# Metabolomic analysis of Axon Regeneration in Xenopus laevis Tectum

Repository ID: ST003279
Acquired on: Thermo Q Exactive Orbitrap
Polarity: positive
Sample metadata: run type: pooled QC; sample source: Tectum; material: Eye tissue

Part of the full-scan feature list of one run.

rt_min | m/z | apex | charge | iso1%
12.37 | 81.045 | 6.1e4 | - | -
12.37 | 217.104 | 6.0e4 | - | -
12.37 | 74.072 | 5.9e4 | - | -
12.38 | 79.990 | 1.7e5 | - | -
12.40 | 105.110 | 3.1e5 | 1 | 5
12.43 | 74.097 | 3.2e5 | - | -
12.43 | 167.154 | 3.1e5 | - | -
12.43 | 282.315 | 1.3e5 | 1 | 21
12.43 | 118.123 | 9.9e4 | 1 | 9
12.43 | 300.325 | 7.7e4 | - | -
12.43 | 279.092 | 7.7e4 | 1 | 17
12.43 | 146.117 | 7.5e4 | 1 | 7
12.43 | 333.333 | 5.7e4 | - | -
12.43 | 360.361 | 5.5e4 | 1 | 21
12.47 | 83.061 | 1.8e5 | - | -
12.47 | 79.990 | 9.5e4 | - | -
12.47 | 88.112 | 8.0e4 | - | -
12.56 | 74.097 | 5.1e5 | - | -
12.56 | 113.107 | 1.5e5 | 1 | 8
12.56 | 273.166 | 1.3e5 | 1 | 15
12.56 | 203.175 | 1.1e5 | - | -
12.56 | 279.092 | 7.3e4 | - | -
12.56 | 313.197 | 6.5e4 | - | -
12.56 | 352.181 | 6.0e4 | - | -
12.57 | 86.097 | 1.3e5 | - | -
12.61 | 83.061 | 2.4e5 | 1 | 4
12.61 | 88.112 | 1.4e5 | 1 | 5
12.61 | 79.990 | 7.1e4 | - | -
12.61 | 95.061 | 6.7e4 | - | -
12.64 | 74.097 | 6.0e5 | 1 | 10
12.64 | 105.042 | 3.2e5 | 1 | 8
12.64 | 332.330 | 1.6e5 | 1 | 23
12.64 | 304.299 | 1.1e5 | - | -
12.64 | 105.110 | 9.6e4 | 1 | 4
12.64 | 282.315 | 9.4e4 | 1 | 21
12.64 | 256.299 | 9.2e4 | 1 | 16
12.64 | 146.117 | 6.0e4 | 1 | 11
12.64 | 300.325 | 5.8e4 | - | -
12.73 | 83.061 | 3.6e5 | 1 | 4
12.73 | 332.330 | 2.8e5 | 1 | 22
